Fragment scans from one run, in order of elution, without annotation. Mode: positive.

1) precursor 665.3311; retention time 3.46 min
vs [>50%]: m/z 321.126; 434.208; 434.229; 533.269; 533.292
s [15-50%]: m/z 184.070; 321.106; 360.207; 406.201

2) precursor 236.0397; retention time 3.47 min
vs [>50%]: m/z 61.008; 124.023; 145.086; 188.036

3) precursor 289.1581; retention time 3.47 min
vs [>50%]: m/z 107.083
s [15-50%]: m/z 97.006; 98.062; 149.096; 168.134; 209.095; 243.081

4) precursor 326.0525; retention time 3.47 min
vs [>50%]: m/z 154.081

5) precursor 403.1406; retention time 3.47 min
vs [>50%]: m/z 385.128
s [15-50%]: m/z 243.092; 243.098; 325.107; 385.106; 385.167

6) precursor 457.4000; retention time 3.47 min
vs [>50%]: m/z 158.080; 398.313
s [15-50%]: m/z 116.072; 137.036; 439.377

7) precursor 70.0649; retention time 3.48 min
vs [>50%]: m/z 70.067
s [15-50%]: m/z 42.035

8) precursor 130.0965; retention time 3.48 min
vs [>50%]: m/z 70.063
m [4-15%]: m/z 41.040; 43.029; 43.056; 71.054
w [<4%]: m/z 56.050; 60.051; 60.059; 71.044

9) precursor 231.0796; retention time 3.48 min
vs [>50%]: m/z 82.067; 85.008
s [15-50%]: m/z 94.060; 102.034; 110.032; 128.063

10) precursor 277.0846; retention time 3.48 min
vs [>50%]: m/z 137.041; 142.029
s [15-50%]: m/z 80.047; 97.007; 114.027; 116.004; 116.016; 124.015; 159.090; 170.024; 174.066; 200.041

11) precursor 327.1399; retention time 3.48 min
vs [>50%]: m/z 59.059
m [4-15%]: m/z 70.063; 98.980; 100.047; 137.051; 153.071; 220.068; 263.080; 264.068; 281.086

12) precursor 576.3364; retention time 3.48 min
vs [>50%]: m/z 217.134; 243.090; 245.125; 332.148; 332.222; 399.242; 427.232
s [15-50%]: m/z 201.122; 314.157; 417.265; 427.215; 427.270

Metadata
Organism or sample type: Homo sapiens
Acquired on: ABI Sciex 6600 TripleTOF
Study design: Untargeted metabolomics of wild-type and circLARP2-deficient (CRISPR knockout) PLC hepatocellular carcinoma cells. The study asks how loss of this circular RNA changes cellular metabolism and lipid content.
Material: Cultured cells
Genotype: wild type
Strain: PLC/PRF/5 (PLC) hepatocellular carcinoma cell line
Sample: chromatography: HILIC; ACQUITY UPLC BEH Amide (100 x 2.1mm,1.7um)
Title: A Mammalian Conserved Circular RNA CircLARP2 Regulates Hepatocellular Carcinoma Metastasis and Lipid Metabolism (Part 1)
